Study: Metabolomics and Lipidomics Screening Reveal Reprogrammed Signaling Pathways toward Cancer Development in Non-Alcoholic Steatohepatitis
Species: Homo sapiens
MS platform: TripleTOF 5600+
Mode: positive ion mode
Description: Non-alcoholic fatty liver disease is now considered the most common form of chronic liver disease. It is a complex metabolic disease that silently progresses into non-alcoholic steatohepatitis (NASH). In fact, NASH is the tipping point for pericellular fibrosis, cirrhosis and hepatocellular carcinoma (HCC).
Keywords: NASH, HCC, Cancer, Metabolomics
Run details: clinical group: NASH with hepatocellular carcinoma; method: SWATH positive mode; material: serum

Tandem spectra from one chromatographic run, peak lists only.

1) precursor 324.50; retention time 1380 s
<masses>69.069 97.099 121.100 123.113 129.067 133.100 135.113 147.116 159.116 161.132 171.121 173.141 175.145 179.145 189.127 197.104 203.150 245.224 249.188 255.111 259.237 261.218 263.236 265.249 281.243 282.250 283.265 309.237 311.275 312.360 313.275 315.227 317.244 319.269 321.236 321.312</masses>
<heights>20 19 24 22 17 29 34 23 28 17 17 21 17 17 17 29 24 29 19 18 19 18 25 21 100 37 47 23 34 28 73 23 26 22 29 20</heights>

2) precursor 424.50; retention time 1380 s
<masses>131.085 171.138 263.234 313.223 333.275 373.310 377.327 383.297 384.298 385.306 389.343 390.342 391.351 392.354 401.346 402.346 403.351 404.358 405.294 405.372 406.370 407.329 408.322 409.330 411.314 412.328 413.341 414.347 415.358 416.357 417.350 418.336 419.329 420.345 421.330 421.363</masses>
<heights>17 19 14 14 18 14 13 36 16 14 24 15 27 20 34 20 100 41 15 95 17 35 13 17 21 21 55 15 89 25 40 18 45 21 43 15</heights>

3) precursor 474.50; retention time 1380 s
<masses>263.239 305.249 317.251 345.268 347.294 391.356 412.355 413.338 415.364 416.361 423.360 429.351 431.371 432.363 433.369 434.378 439.357 441.370 442.375 443.386 445.122 447.377 449.363 451.371 457.372 458.376 459.387 460.391 461.389 462.398 463.353 465.380 467.383 468.389 469.395 470.408</masses>
<heights>15 13 15 13 12 16 12 14 40 19 17 14 39 16 46 12 34 87 17 14 13 12 18 14 46 20 100 30 18 12 21 29 45 18 22 14</heights>

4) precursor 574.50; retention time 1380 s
<masses>185.116 263.240 279.232 285.223 299.257 389.336 403.351 429.357 431.388 433.356 455.392 461.366 505.420 534.437 535.433 538.425 539.443 540.460 541.446 555.340 555.445 556.448 557.361 557.456 558.360 558.465 559.387 559.470 560.359 560.472 561.393 561.477 563.428 564.440 565.438 570.420</masses>
<heights>6 6 18 5 7 6 13 9 7 7 5 10 5 5 7 5 14 7 6 5 26 10 32 100 7 34 17 23 9 7 12 7 20 8 8 10</heights>

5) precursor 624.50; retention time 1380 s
<masses>355.069 357.062 467.349 499.250 557.466 558.472 573.454 574.450 575.461 576.458 593.474 600.484 601.470 602.378 603.404 604.418 604.477 605.438 606.452 607.382 608.430 608.484 609.490 610.187 610.422 611.218 611.364 612.405 613.426 613.501 614.497 615.455 616.434 616.484 617.368 617.485</masses>
<heights>60 18 21 16 23 17 18 18 86 36 54 18 42 24 30 24 18 100 60 39 45 27 24 76 18 24 18 61 85 18 18 58 43 31 43 55</heights>

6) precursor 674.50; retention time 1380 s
<masses>119.086 429.094 440.207 495.273 496.264 551.333 552.335 607.396 608.377 608.417 651.509 652.461 661.433 663.457 664.462 665.479</masses>
<heights>3 7 15 37 21 38 8 89 3 15 9 3 28 100 88 6</heights>

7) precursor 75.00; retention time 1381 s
<masses>50.014 51.023 52.028 53.000 53.038 56.047 57.067 58.029 58.066 59.049 59.060 60.043 60.080 61.038 65.036 67.043 69.044 70.062 72.043 72.081</masses>
<heights>1 6 3 2 15 4 6 2 8 22 14 100 2 21 4 6 18 9 7 7</heights>

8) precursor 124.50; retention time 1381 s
<masses>51.023 53.038 59.051 60.044 65.039 67.050 70.065 72.081 73.065 77.038 78.037 79.055 80.051 81.068 91.055 92.050 93.058 102.092 103.055 104.054 106.064 107.075 108.081 109.010 109.080 110.059 111.091 114.092 115.056 118.065 119.081 120.044 120.081 121.083 122.061 122.097</masses>
<heights>14 15 27 50 71 19 21 41 69 49 26 12 21 18 36 21 46 12 36 14 35 29 86 63 24 14 22 22 19 17 27 13 30 18 19 100</heights>

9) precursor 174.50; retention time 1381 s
<masses>55.055 57.071 69.070 73.065 91.056 93.062 95.085 102.092 117.056 119.083 121.100 123.082 131.081 132.079 135.113 142.060 147.106 149.022 149.114 151.081 151.115 152.143 156.080 158.098 158.154 159.157 161.130 162.127 163.133 164.045 165.064 165.139 170.097 171.095 172.096 172.169</masses>
<heights>3 8 3 7 4 13 6 16 6 4 4 4 6 3 11 4 4 14 5 4 3 7 6 6 100 15 6 4 8 4 3 3 7 5 9 5</heights>

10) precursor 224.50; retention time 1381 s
<masses>55.053 67.053 69.068 79.052 81.068 93.069 95.083 107.085 109.097 119.084 121.098 123.113 129.068 131.084 133.099 135.112 137.094 137.131 149.021 149.097 149.129 161.132 163.145 177.160 181.120 185.123 187.148 189.162 197.189 205.157 206.158 207.173 208.170 216.151 217.108 220.183</masses>
<heights>33 68 25 49 79 60 71 27 59 40 58 32 31 47 75 43 36 28 74 23 26 28 57 25 35 26 27 75 76 99 33 100 26 28 46 66</heights>

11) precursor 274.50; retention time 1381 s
<masses>55.053 57.068 67.052 69.068 71.085 81.068 93.068 95.084 97.099 107.085 109.100 119.084 121.100 123.115 131.084 133.100 135.115 137.130 145.100 147.115 149.022 150.025 151.110 161.132 173.131 195.139 205.088 223.168 245.224 251.201 256.300 261.216 263.235 265.245 270.277 271.275</masses>
<heights>6 7 17 8 5 20 6 17 5 6 8 5 13 9 6 8 10 8 6 5 100 8 5 6 6 5 7 5 9 13 5 8 13 5 16 6</heights>

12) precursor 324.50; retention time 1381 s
<masses>57.069 93.070 121.103 123.118 133.102 137.136 143.105 147.115 149.096 151.103 177.164 185.117 199.175 218.165 229.155 235.189 261.232 263.238 277.216 279.231 281.248 282.253 289.205 295.126 295.224 297.247 299.252 300.251 307.258 311.155 312.365 313.291 315.261 317.257 319.214 321.281</masses>
<heights>36 33 64 34 43 30 29 33 33 31 46 37 44 33 34 34 36 66 41 56 100 64 40 32 30 58 77 38 44 35 61 88 46 75 40 71</heights>

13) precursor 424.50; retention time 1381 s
<masses>119.085 171.127 185.122 223.159 263.244 275.268 287.244 305.245 319.269 371.290 373.308 383.297 384.302 385.304 389.348 391.358 401.341 402.338 403.356 404.355 405.291 405.372 406.382 407.326 408.326 409.342 411.320 413.287 413.341 414.343 415.354 417.359 418.360 419.315 420.334 421.355</masses>
<heights>13 10 10 11 13 11 12 13 13 12 14 31 10 13 17 12 32 27 100 23 14 60 22 38 13 29 13 13 37 24 86 30 12 32 23 27</heights>

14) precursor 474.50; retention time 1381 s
<masses>249.186 279.229 293.248 317.248 361.291 383.297 405.359 415.358 417.371 423.375 429.100 431.350 431.386 432.372 433.365 434.371 439.358 440.351 441.371 442.370 443.368 450.371 451.375 457.365 458.368 459.379 460.394 461.378 463.365 465.375 466.363 467.376 468.382 469.392 471.330 471.406</masses>
<heights>10 10 11 15 11 14 14 33 16 12 13 11 17 15 24 18 29 15 65 25 13 18 15 39 25 100 30 13 33 30 16 57 18 26 11 10</heights>

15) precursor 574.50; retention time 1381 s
<masses>185.117 209.145 213.171 277.213 279.235 305.246 377.342 387.318 403.355 411.303 412.323 415.351 463.336 489.333 521.432 537.446 539.476 550.453 555.440 556.445 557.115 557.360 557.456 558.364 558.460 559.379 559.475 560.388 560.476 561.394 561.433 561.485 562.461 563.434 565.456 571.436</masses>
<heights>3 5 4 10 11 4 5 5 9 3 3 8 5 3 7 6 5 4 19 6 4 24 100 10 27 22 21 6 6 9 3 6 13 22 6 15</heights>

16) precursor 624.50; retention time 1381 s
<masses>161.130 177.117 221.085 266.999 281.050 327.976 355.070 356.067 357.072 403.360 495.249 600.459 603.380 605.431 606.395 607.402 607.453 609.431 610.193 610.495 611.163 611.197 611.413 612.187 612.403 613.185 613.435 614.441 615.445 616.472 616.505 617.380 617.473</masses>
<heights>4 14 16 11 35 19 56 7 26 7 15 17 68 77 26 56 26 69 91 35 9 60 60 78 26 26 87 52 69 78 39 78 100</heights>

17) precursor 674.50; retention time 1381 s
<masses>309.286 355.063 440.223 495.267 551.321 607.404 608.386 653.453 663.452 664.436 664.463 665.469</masses>
<heights>4 4 10 40 28 26 12 6 100 45 17 18</heights>

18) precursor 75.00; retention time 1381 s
<masses>50.015 51.024 52.030 53.003 53.039 55.054 56.060 57.054 58.030 59.049 60.045 61.040 62.015 65.040 66.046 67.054 68.054 69.046 70.065 72.042 72.081</masses>
<heights>3 6 3 2 11 4 2 2 4 40 100 14 2 2 3 8 4 15 19 10 5</heights>

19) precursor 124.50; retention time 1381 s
<masses>51.021 55.053 59.047 60.043 65.037 66.041 67.044 69.068 72.078 73.064 77.037 78.036 79.052 80.048 84.072 91.053 92.047 93.056 95.044 100.076 103.054 106.062 107.070 108.078 109.010 109.070 110.054 111.079 114.086 115.054 117.060 120.080 121.026 121.084 122.056 122.095</masses>
<heights>14 35 39 33 88 16 20 13 38 53 66 15 44 22 14 21 33 32 13 20 17 44 27 67 58 37 11 11 18 16 21 42 26 19 19 100</heights>

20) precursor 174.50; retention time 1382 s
<masses>55.053 57.068 67.053 69.069 73.064 81.070 83.085 91.054 93.062 95.086 102.092 117.055 120.076 123.080 128.059 132.079 133.098 135.109 142.062 149.021 150.127 151.111 152.058 152.140 153.125 156.079 157.086 158.098 158.152 159.154 163.037 163.124 167.112 170.094 171.096 172.103</masses>
<heights>4 7 4 6 5 7 4 7 7 5 15 5 5 4 4 4 4 11 5 13 6 6 4 8 4 5 4 9 100 9 4 6 4 15 6 10</heights>

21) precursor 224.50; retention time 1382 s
<masses>55.053 67.053 69.069 79.053 81.068 91.052 93.068 95.084 105.068 107.084 109.100 119.082 121.100 123.114 131.085 133.099 134.100 135.115 137.096 147.117 149.022 149.094 161.128 163.147 171.106 179.179 187.144 189.163 195.133 197.187 205.160 207.171 208.179 217.109 219.172 220.181</masses>
<heights>24 49 19 29 49 18 53 54 17 32 27 20 35 27 17 45 20 28 19 33 100 20 22 33 18 16 21 56 18 81 79 84 17 22 27 31</heights>

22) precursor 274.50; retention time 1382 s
<masses>55.054 57.070 67.054 69.069 79.054 81.070 83.086 93.070 95.085 97.101 107.084 109.100 119.086 121.031 121.100 123.117 125.095 133.102 135.116 137.095 137.131 141.127 147.118 149.024 149.134 150.026 163.112 195.139 205.087 245.227 251.202 256.191 261.224 263.237 270.279 271.282</masses>
<heights>4 7 12 4 4 15 4 5 14 3 4 6 5 4 7 6 5 4 7 3 5 4 5 100 4 8 4 3 7 8 9 3 7 13 15 3</heights>

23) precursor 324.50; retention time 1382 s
<masses>57.070 67.056 69.068 81.069 95.085 97.102 109.099 119.085 133.098 137.098 139.113 147.081 147.119 151.099 153.089 167.081 203.140 245.232 270.284 277.221 281.253 285.261 299.244 300.236 301.144 303.297 304.235 305.243 307.265 310.270 312.373 313.267 314.280 318.294 319.269 321.287</masses>
<heights>34 33 44 35 32 43 37 38 55 47 39 51 53 34 34 36 40 33 46 35 100 41 48 36 60 64 42 98 61 61 37 96 80 37 87 78</heights>

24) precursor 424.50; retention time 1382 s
<masses>81.067 135.119 197.137 217.184 223.173 270.236 277.217 305.244 319.266 383.298 385.326 389.332 397.354 399.329 401.308 401.353 402.343 403.354 404.364 405.303 405.371 406.370 407.335 409.327 411.333 413.285 413.336 414.292 414.345 415.353 416.357 417.333 419.319 419.359 420.350 421.341</masses>
<heights>11 11 17 14 11 10 12 12 14 32 17 16 18 18 17 15 33 100 24 16 48 24 40 25 25 18 31 19 11 81 28 31 50 23 17 27</heights>

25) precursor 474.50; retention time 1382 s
<masses>149.130 235.162 251.199 259.202 287.227 317.253 347.294 357.353 375.318 391.358 414.360 415.357 416.362 417.368 421.369 431.369 433.378 434.369 439.355 441.372 442.372 443.378 449.351 451.369 455.374 457.366 459.385 460.392 461.364 462.393 463.361 464.350 465.368 467.380 468.391 469.407</masses>
<heights>16 21 24 15 12 15 19 12 21 23 21 49 13 21 14 46 46 25 38 69 21 20 15 31 28 69 100 35 27 19 14 15 17 59 23 24</heights>

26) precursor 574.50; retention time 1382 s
<masses>185.120 271.243 277.209 279.230 295.226 297.244 389.337 403.360 404.369 427.345 439.347 461.368 533.451 539.446 541.434 549.462 551.430 555.440 556.443 557.357 557.461 558.382 558.467 559.369 559.470 560.375 560.476 561.398 561.476 562.388 563.403 563.449 564.440 565.446 570.432 571.460</masses>
<heights>4 5 5 8 5 9 4 10 6 4 5 8 6 7 5 10 9 23 14 21 100 14 48 24 25 6 4 10 20 7 5 6 10 10 4 4</heights>

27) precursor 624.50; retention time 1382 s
<masses>171.101 279.228 281.039 309.275 355.068 356.059 420.378 421.369 557.449 560.467 575.469 576.471 585.446 586.421 587.440 589.450 593.483 594.495 601.492 603.398 604.477 605.412 606.401 607.439 609.498 610.186 610.513 611.176 612.160 613.449 615.449 616.463 617.491 619.465 621.392 621.476</masses>
<heights>12 22 17 12 25 32 14 14 26 21 48 83 27 16 16 16 57 49 22 50 16 27 22 38 22 53 33 44 36 47 100 22 33 17 17 34</heights>

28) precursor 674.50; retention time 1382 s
<masses>267.999 309.284 429.079 439.205 495.265 551.328 551.353 552.330 607.392 608.388 609.411 651.445 663.449 664.439 665.461</masses>
<heights>5 2 9 9 23 18 5 10 36 15 8 22 100 57 9</heights>

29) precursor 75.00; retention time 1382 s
<masses>51.021 52.029 53.004 53.038 54.037 55.056 56.049 58.030 59.049 59.858 60.045 60.083 61.042 65.037 66.046 68.054 69.046 70.065 72.048 72.081 73.064</masses>
<heights>3 4 5 9 5 6 10 2 55 5 100 3 24 4 3 2 13 28 3 29 2</heights>

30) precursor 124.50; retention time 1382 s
<masses>51.023 53.037 59.048 60.042 65.038 66.043 67.054 69.068 72.079 73.064 77.037 78.034 79.051 81.067 91.052 92.047 93.055 100.074 104.051 106.064 107.070 108.078 109.009 109.075 110.064 114.091 118.066 119.034 119.082 120.080 121.030 121.079 122.054 122.095</masses>
<heights>14 11 30 43 74 14 16 10 36 31 57 16 25 13 26 18 56 16 14 55 14 57 100 36 11 28 11 13 17 21 19 41 16 75</heights>

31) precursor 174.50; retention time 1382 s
<masses>55.052 57.069 65.037 67.053 69.069 73.064 79.054 81.068 95.084 102.089 115.052 117.058 121.027 121.098 130.064 133.101 134.097 135.113 147.081 149.023 149.124 151.116 152.142 156.080 157.079 158.097 158.153 159.088 159.158 161.126 162.127 163.040 163.127 170.098 171.099 172.105</masses>
<heights>6 4 4 5 4 3 4 4 6 14 5 4 4 6 3 3 3 7 4 14 5 7 4 4 8 6 100 4 12 4 7 3 4 11 3 7</heights>

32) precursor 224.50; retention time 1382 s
<masses>55.055 67.054 69.070 79.055 81.070 91.055 93.067 95.084 107.082 109.103 119.085 121.030 121.102 133.104 135.083 135.116 137.095 137.132 145.101 149.023 161.132 163.146 177.055 177.167 187.141 189.162 195.172 197.189 202.165 205.158 207.171 210.135 212.085 217.184 219.177 220.184</masses>
<heights>22 43 17 29 50 18 27 43 40 28 29 16 27 27 30 29 20 18 34 100 37 26 18 17 18 81 17 46 17 92 75 16 19 18 22 28</heights>

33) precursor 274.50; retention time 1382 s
<masses>57.071 67.054 69.070 81.070 83.086 93.071 95.086 97.102 109.104 119.085 121.029 121.102 123.117 131.089 135.117 137.099 137.133 147.117 149.024 149.137 150.028 151.113 151.152 159.115 161.135 163.114 163.146 205.085 235.175 245.228 251.204 256.305 259.207 261.222 263.237 270.279</masses>
<heights>5 11 3 14 3 3 9 4 5 3 4 5 3 3 8 3 3 3 100 3 10 3 3 3 3 3 3 8 4 6 7 4 3 3 7 11</heights>

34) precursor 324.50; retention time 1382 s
<masses>57.069 67.054 81.069 97.103 132.091 133.102 135.117 147.115 149.129 171.102 179.143 181.085 189.157 191.181 231.177 246.219 249.193 252.982 263.238 273.193 277.220 279.236 281.209 281.247 283.259 289.068 293.195 297.173 299.256 305.242 307.243 312.363 313.303 319.281 321.269 322.299</masses>
<heights>17 30 22 30 22 18 22 26 28 30 20 17 30 80 27 36 30 20 29 33 48 36 42 34 26 17 17 17 40 53 100 49 42 41 41 18</heights>

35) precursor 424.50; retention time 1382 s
<masses>151.075 185.125 219.136 277.219 303.247 321.263 355.302 375.280 377.345 383.297 385.301 389.343 390.340 391.344 393.313 397.329 401.342 402.346 403.355 404.358 405.293 405.369 407.352 408.359 409.333 410.348 411.336 413.287 413.335 414.346 415.355 416.359 417.336 419.326 421.338 422.328</masses>
<heights>19 16 16 14 16 15 30 14 25 56 22 29 20 23 17 16 41 14 89 23 17 53 50 16 40 15 21 31 30 14 100 36 24 67 23 26</heights>

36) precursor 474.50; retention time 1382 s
<masses>195.137 199.151 211.147 233.176 309.272 333.275 341.015 347.295 377.337 403.342 414.339 415.355 416.364 417.373 421.359 423.357 429.089 431.365 433.371 434.370 439.356 441.370 442.377 449.348 451.383 457.367 459.378 460.394 461.385 463.349 464.372 465.358 467.381 468.382 469.390 471.365</masses>
<heights>14 15 16 12 12 20 14 12 16 19 17 44 22 25 12 16 12 51 36 12 35 70 31 24 13 50 100 16 18 25 15 27 65 11 20 15</heights>

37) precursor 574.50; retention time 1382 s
<masses>203.182 248.172 279.234 280.239 293.247 387.319 391.364 395.289 403.361 431.325 447.340 487.361 539.451 550.453 551.470 552.465 553.212 553.441 555.435 556.465 557.364 557.459 558.349 558.406 558.460 559.368 559.454 559.484 560.363 560.474 562.475 563.415 563.449 567.459 568.462 569.459</masses>
<heights>7 6 15 9 9 12 8 9 17 6 7 7 14 26 13 14 5 13 42 17 42 100 9 5 39 22 17 10 14 14 9 11 8 20 6 15</heights>

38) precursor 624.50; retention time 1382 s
<masses>277.211 279.230 281.044 281.258 291.204 295.228 557.459 558.459 573.443 574.446 575.458 576.450 593.477 595.491 605.417 607.436 608.463 609.390 609.470 610.176 612.207 613.178 613.427 614.168 615.470 621.462</masses>
<heights>7 15 15 4 15 19 5 5 5 16 18 5 51 16 27 11 5 16 11 100 11 27 81 5 49 16</heights>

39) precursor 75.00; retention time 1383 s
<masses>50.012 51.022 53.039 55.038 55.052 56.049 57.029 57.046 58.065 59.049 60.043 61.010 61.039 63.993 65.040 66.036 67.054 68.047 69.042 70.062 72.045 72.081</masses>
<heights>1 8 12 1 9 5 3 3 9 40 100 1 17 3 5 2 2 2 14 9 2 5</heights>

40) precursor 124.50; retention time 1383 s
<masses>51.023 58.065 59.050 60.045 65.038 66.043 67.042 70.066 72.081 73.066 77.036 79.054 80.051 91.055 92.047 93.056 96.071 100.076 102.093 103.053 104.051 106.065 107.068 108.083 109.008 109.077 110.061 113.110 114.090 117.082 118.061 120.043 120.080 121.087 122.062 122.095</masses>
<heights>29 23 23 55 88 27 21 17 52 62 57 35 15 49 40 58 27 19 17 24 23 34 40 65 76 24 21 20 44 21 21 25 24 22 21 100</heights>
